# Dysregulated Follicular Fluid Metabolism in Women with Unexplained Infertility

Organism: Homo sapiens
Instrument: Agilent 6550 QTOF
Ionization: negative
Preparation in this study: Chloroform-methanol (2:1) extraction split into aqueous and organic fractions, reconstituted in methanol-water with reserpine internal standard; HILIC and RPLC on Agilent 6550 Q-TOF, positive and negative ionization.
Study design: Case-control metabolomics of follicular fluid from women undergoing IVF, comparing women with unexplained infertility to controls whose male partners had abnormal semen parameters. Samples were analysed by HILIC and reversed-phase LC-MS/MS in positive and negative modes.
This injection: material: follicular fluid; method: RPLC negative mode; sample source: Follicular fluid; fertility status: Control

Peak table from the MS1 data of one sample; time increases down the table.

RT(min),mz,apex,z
8.29,558.9957,2.3e3,-
8.29,420.9885,2.3e3,-
8.29,592.9983,2.3e3,-
8.29,216.9853,2.3e3,-
8.29,428.9829,2.2e3,-
8.29,414.9782,2.0e3,-
8.29,548.2789,1.9e3,-
8.29,198.7988,1.6e3,-
8.29,102.9523,1.6e3,-
8.29,355.1052,1.5e3,-
8.29,260.9877,1.2e3,-
8.29,274.9863,1.2e3,-
8.34,586.3044,3.9e3,1
8.34,564.9931,3.5e3,-
8.34,586.9980,3.2e3,-
8.34,536.9926,3.1e3,-
8.34,508.9885,2.8e3,-
8.34,546.9929,2.8e3,-
8.34,462.9880,2.8e3,-
8.34,448.9880,2.7e3,-
8.34,512.9914,2.7e3,-
8.34,578.9974,2.7e3,-
8.34,576.9968,2.6e3,-
8.34,790.4545,2.6e3,-
8.34,560.9950,2.5e3,-
8.34,496.9889,2.3e3,-
8.34,519.2690,2.2e3,-
8.34,662.3174,2.1e3,-
8.34,382.9884,2.1e3,-
8.34,364.9836,1.9e3,-
8.34,300.9873,1.6e3,-
8.34,326.9834,1.6e3,-
8.34,257.2058,1.5e3,-
8.34,296.9849,1.4e3,-
8.34,344.9862,1.4e3,-
8.41,784.4647,4.2e3,-
8.41,914.5033,4.0e3,1
8.41,554.9940,3.2e3,-
8.41,530.9924,3.2e3,-
8.41,582.9978,3.0e3,-
8.41,550.9947,2.9e3,-
8.41,601.0014,2.9e3,-
8.41,532.9909,2.8e3,-
8.41,540.9895,2.8e3,-
8.41,534.9902,2.8e3,-
8.41,977.5459,2.8e3,-
8.41,514.9923,2.8e3,-
8.41,480.9885,2.6e3,-
8.41,598.9966,2.6e3,-
8.41,476.9863,2.6e3,-
8.41,466.9877,2.6e3,-
8.41,580.9952,2.5e3,-
8.41,588.9953,2.5e3,-
8.41,584.9961,2.5e3,-
8.41,613.0003,2.3e3,-
8.41,460.9881,2.3e3,-
8.41,574.9951,2.3e3,-
8.41,556.9931,2.3e3,-
8.41,636.2422,2.2e3,-
8.41,639.0011,2.1e3,-
8.41,638.2441,1.9e3,-
8.41,957.5766,1.9e3,-
8.41,638.3191,1.7e3,-
8.41,953.5469,1.6e3,-
8.41,981.5750,1.6e3,-
8.41,320.9810,1.5e3,-
8.41,268.9821,1.4e3,-
8.41,246.9882,1.2e3,-
8.41,270.9797,1.2e3,-
8.46,632.3034,3.8e3,1
8.46,596.9988,2.8e3,-
8.46,604.9971,2.8e3,-
8.46,538.9859,2.7e3,-
8.46,552.9903,2.6e3,-
8.46,569.2623,2.6e3,-
8.46,478.9891,2.5e3,-
8.46,606.9994,2.3e3,-
8.46,594.9964,2.3e3,-
8.46,616.9978,2.3e3,-
8.46,558.9886,2.2e3,-
8.46,643.0034,2.1e3,-
8.46,608.9988,2.0e3,-
8.46,625.0022,2.0e3,-
8.46,675.0072,1.9e3,-
8.46,938.5056,1.8e3,-
8.46,280.9854,1.7e3,-
8.46,685.0102,1.7e3,-
8.46,282.9734,1.6e3,-
8.46,656.3051,1.6e3,-
8.52,395.2503,3.7e3,-
8.52,327.2234,3.0e3,-
8.52,840.4695,3.0e3,1
8.52,566.9926,2.9e3,-
8.52,589.0006,2.8e3,-
8.52,524.9898,2.7e3,-
8.52,629.0009,2.5e3,-
8.52,343.2193,2.4e3,-
8.52,325.2102,2.4e3,-
8.52,498.9898,2.4e3,-
8.52,641.0042,2.3e3,-
8.52,627.0033,2.3e3,-
8.52,645.0034,2.1e3,-
8.52,635.0001,2.1e3,-
8.52,590.9962,2.0e3,-
8.52,950.6245,1.6e3,-
8.52,814.5412,1.3e3,-
8.52,218.9834,1.3e3,-
8.60,465.2650,3.5e3,-
8.60,561.3193,3.3e3,-
8.60,614.9997,2.8e3,-
8.60,636.9999,2.6e3,-
8.60,572.9946,2.5e3,-
8.60,632.9995,2.5e3,-
8.60,630.9983,2.4e3,-
8.60,602.9969,2.4e3,-
8.60,606.9932,2.2e3,-
8.60,657.0044,2.2e3,-
8.60,760.4655,2.0e3,-
8.60,655.0045,2.0e3,-
8.60,605.2906,2.0e3,-
8.60,790.5463,1.9e3,-
8.60,671.0147,1.8e3,-
8.60,383.2826,1.6e3,-
8.60,693.0070,1.6e3,-
8.60,717.0106,1.5e3,-
8.60,493.3052,1.3e3,-
8.60,723.0095,1.2e3,-
8.60,312.9878,1.2e3,-
8.65,553.3015,3.8e3,-
8.65,830.4852,3.4e3,-
8.65,890.5041,2.5e3,-
8.65,544.9891,2.3e3,-
8.65,669.0031,2.2e3,-
8.65,216.9837,2.0e3,-
8.65,404.9869,1.7e3,-
8.65,667.0030,1.7e3,-
8.65,691.0152,1.6e3,-
8.65,600.2783,1.5e3,-
8.65,854.4842,1.4e3,-
8.65,892.5157,1.1e3,-
8.65,268.9868,1.0e3,-
8.65,442.2535,9.8e2,-
8.71,816.5594,2.8e3,1
8.71,618.9983,2.8e3,-
8.71,584.9893,2.3e3,3
8.71,480.9770,2.3e3,-
8.71,647.0012,2.3e3,-
8.71,663.0010,2.2e3,-
8.71,622.9992,2.1e3,-
8.71,679.0063,2.0e3,-
8.71,649.0000,2.0e3,-
8.71,691.0070,1.7e3,-
8.71,840.5624,1.5e3,-
8.71,689.0089,1.5e3,-
8.71,275.1614,1.3e3,-
8.79,357.2105,3.2e3,-
8.79,333.2108,2.8e3,-
8.79,651.0030,2.5e3,-
8.79,443.2966,2.3e3,-
8.79,665.0040,2.0e3,-
8.79,335.2130,1.4e3,-
8.79,492.2909,1.3e3,-
8.84,792.5613,3.7e3,1
8.84,485.2775,3.1e3,-
8.84,766.5448,3.0e3,1
8.84,277.2099,2.7e3,-
8.84,387.1354,2.5e3,-
8.84,351.1547,2.4e3,-
8.84,493.2553,2.1e3,-
8.84,831.4897,1.8e3,-
8.84,389.2367,1.3e3,-
8.90,312.2465,3.8e3,-
8.90,441.2437,3.4e3,-
8.90,378.2243,2.9e3,-
8.90,607.3204,2.2e3,-
8.90,620.9973,2.0e3,-
8.90,225.2164,1.8e3,-
8.96,681.0009,1.9e3,-
8.96,392.2465,1.8e3,-
8.96,705.0123,1.3e3,-
8.96,775.0143,9.3e2,-
9.02,683.0089,2.1e3,-
9.08,386.2295,3.4e3,-
9.08,361.2283,2.4e3,-
9.08,338.2605,2.2e3,-
9.08,622.9927,1.8e3,-
9.08,653.0012,1.8e3,-
9.08,709.0082,1.7e3,-
9.08,711.0129,1.6e3,-
9.08,496.2753,1.5e3,-
9.08,749.0129,1.3e3,-
9.15,371.2507,2.7e3,-
9.15,774.5499,2.7e3,-
9.15,713.0093,1.6e3,-
9.15,341.2623,1.4e3,-
9.15,763.0157,1.1e3,-
9.21,659.0040,2.1e3,-
9.21,999.6222,2.0e3,-
9.21,285.2356,1.9e3,-
9.21,931.5957,1.8e3,-
9.21,743.0142,1.7e3,-
9.27,936.6496,2.6e3,-
9.27,794.5750,2.1e3,-
9.27,661.0043,1.9e3,-
9.27,654.9965,1.9e3,-
9.27,314.1614,1.8e3,-
9.27,727.0099,1.7e3,-
9.27,721.0101,1.5e3,-
9.35,362.2303,2.9e3,-
9.35,409.2858,2.6e3,-
9.35,530.9795,2.6e3,-
9.35,701.0072,2.2e3,-
9.35,711.0033,1.8e3,-
9.35,612.9951,1.8e3,-
9.35,687.0025,1.8e3,-
9.35,683.0014,1.8e3,-
9.35,440.0652,1.7e3,-
9.35,751.0104,1.6e3,-
9.35,496.9945,1.5e3,-
9.35,761.0152,1.5e3,-
9.41,571.2786,3.3e3,-
9.41,423.3007,3.1e3,-
9.41,435.3357,3.1e3,-
9.41,363.2459,2.7e3,-
9.41,600.2770,2.5e3,-
9.41,634.3231,2.4e3,-
9.41,484.2853,2.0e3,-
9.41,677.0042,1.9e3,-
9.41,475.2526,1.9e3,-
9.41,695.0080,1.8e3,-
9.41,705.0022,1.8e3,-
9.41,269.2408,1.8e3,-
9.41,715.0117,1.7e3,-
9.41,729.0080,1.7e3,-
9.41,474.9930,1.6e3,-
9.41,472.9876,1.6e3,-
9.41,733.0129,1.6e3,-
9.41,753.0132,1.5e3,-
9.41,741.0135,1.5e3,-
9.41,464.9915,1.5e3,-
9.41,725.0078,1.5e3,-
9.41,737.0118,1.5e3,-
9.41,424.9831,1.5e3,-
9.46,645.2911,3.6e3,-
9.46,624.2936,3.0e3,-
9.46,102.9529,2.5e3,-
9.46,550.3393,2.4e3,-
9.46,484.2782,2.3e3,-
9.46,416.0636,2.3e3,-
9.46,697.0063,1.9e3,-
9.46,644.9917,1.7e3,-
9.46,446.9911,1.5e3,-
9.54,388.2446,4.2e3,-
9.54,444.0773,3.5e3,-
9.54,354.2935,3.1e3,-
9.54,380.3041,2.6e3,-
9.54,134.8901,2.3e3,-
9.54,487.3176,1.9e3,-
9.54,657.0021,1.7e3,-
9.54,348.9900,1.7e3,-
9.54,442.9912,1.6e3,-
9.60,368.3011,3.8e3,-
9.60,405.2923,3.6e3,-
9.60,313.2313,3.0e3,-
9.60,505.3424,3.0e3,-
9.60,399.3364,2.8e3,-
9.60,425.2519,2.8e3,-
9.60,381.2730,2.7e3,-
9.60,471.3122,2.5e3,-
9.60,342.1994,2.3e3,-
9.60,623.3015,2.3e3,-
9.60,316.9846,2.0e3,-
9.60,549.3597,1.6e3,-
9.60,344.9901,1.4e3,-
9.67,637.3279,2.6e3,-
9.67,438.3565,2.3e3,-
9.67,459.2377,2.3e3,-
9.67,647.3062,2.1e3,-
9.73,520.2968,3.6e3,-
9.73,355.2573,3.3e3,-
9.73,407.3068,3.2e3,-
9.73,379.2823,3.2e3,-
9.73,402.2909,2.7e3,-
9.73,987.6649,2.4e3,-
9.73,918.5361,2.3e3,-
9.73,691.3849,2.2e3,-
9.80,307.2567,4.2e3,-
9.80,721.3177,2.8e3,-
9.80,551.3754,2.7e3,-
9.80,462.9949,1.9e3,-
9.87,687.2497,3.0e3,-
9.87,671.0006,2.1e3,-
9.87,315.2461,2.0e3,-
9.87,354.9840,1.9e3,-
9.93,463.2168,4.2e3,-
9.93,333.2709,4.0e3,-
9.93,435.2041,3.9e3,-
9.93,990.7141,3.7e3,-
9.93,383.3401,3.5e3,-
9.93,555.4144,3.5e3,-
9.93,443.3139,3.2e3,-
9.93,428.3130,3.1e3,-
9.93,962.6889,2.4e3,-
9.93,587.3383,2.1e3,-
9.93,673.0071,1.9e3,-
9.93,594.9985,1.8e3,-
9.99,395.2537,3.6e3,-
9.99,964.7292,3.2e3,-
9.99,968.6735,2.4e3,-
9.99,298.9872,2.3e3,-
9.99,302.9842,2.2e3,-
9.99,506.8784,2.2e3,-
9.99,434.9875,2.1e3,-
9.99,524.2713,1.9e3,-
10.04,487.3284,3.4e3,-
10.04,309.2716,3.3e3,-
10.04,970.6908,2.8e3,-
10.04,396.3422,2.7e3,-
10.04,580.9938,2.2e3,-
10.04,454.9914,2.2e3,-
10.04,306.9890,2.1e3,-
10.04,282.9760,2.0e3,-
10.04,424.9853,1.9e3,-
10.04,504.9930,1.9e3,-
10.10,192.9848,3.2e3,-
10.10,542.8360,2.9e3,-
10.10,370.1684,2.7e3,-
10.10,544.8330,2.4e3,-
10.10,246.9922,2.3e3,-
10.10,218.9829,2.0e3,-
10.10,308.9898,2.0e3,-
10.10,500.9908,2.0e3,-
10.10,488.9889,1.9e3,-
10.10,310.9875,1.9e3,-
10.10,462.9896,1.9e3,-
10.10,456.9918,1.8e3,-
10.10,478.9923,1.8e3,-
10.10,584.9962,1.6e3,-
10.16,266.9822,3.5e3,-
10.16,529.3543,2.7e3,-
10.16,465.2334,2.6e3,-
10.16,336.9866,2.6e3,-
10.16,198.8026,2.4e3,-
10.16,230.9829,2.4e3,-
10.16,450.9911,2.3e3,-
10.16,322.9881,2.3e3,-
10.16,278.9844,2.3e3,-
10.16,334.9877,2.3e3,-
10.16,358.9869,2.2e3,-
10.16,342.9873,2.2e3,-
10.16,300.9887,2.1e3,-
10.16,292.9814,2.1e3,-
10.16,492.9918,2.1e3,-
10.16,268.9896,2.1e3,-
10.16,440.9871,2.1e3,-
10.16,526.9968,2.0e3,-
10.16,430.9902,2.0e3,-
10.16,346.9881,2.0e3,-
10.16,226.9892,2.0e3,-
10.16,522.9943,2.0e3,-
10.16,296.9889,1.9e3,-
10.16,819.1329,1.9e3,-
10.16,719.0030,1.9e3,-
10.16,432.9917,1.9e3,-
10.16,258.9910,1.9e3,-
10.16,388.9861,1.8e3,-
10.16,484.9885,1.8e3,-
10.16,496.9918,1.8e3,-
10.16,642.9985,1.6e3,-
10.21,116.9918,4.2e3,-
10.21,242.9818,3.2e3,-
10.21,204.9851,3.1e3,-
10.21,581.3004,2.9e3,-
10.21,228.9855,2.8e3,-
10.21,248.9873,2.8e3,-
10.21,340.9856,2.4e3,-
10.21,416.9889,2.4e3,-
10.21,418.9909,2.4e3,-
10.21,438.9804,2.3e3,-
10.21,507.3950,2.3e3,-
10.21,392.9852,2.2e3,-
10.21,360.9887,2.2e3,-
10.21,328.9851,2.2e3,-
10.21,342.9827,2.2e3,-
10.21,326.9861,2.2e3,-
10.21,548.9916,2.2e3,-
10.21,468.9920,2.1e3,-
10.21,354.9865,2.1e3,-
10.21,386.9881,2.0e3,-
10.21,178.9885,1.9e3,-
10.21,382.9936,1.9e3,-
10.21,338.9905,1.9e3,-
10.21,482.9916,1.9e3,-
10.21,428.9907,1.8e3,-
10.21,236.9883,1.8e3,-
10.21,645.0011,1.8e3,-
10.21,426.9918,1.7e3,-
10.21,600.9969,1.7e3,-
10.26,216.9854,3.5e3,-
10.26,304.9834,3.0e3,-
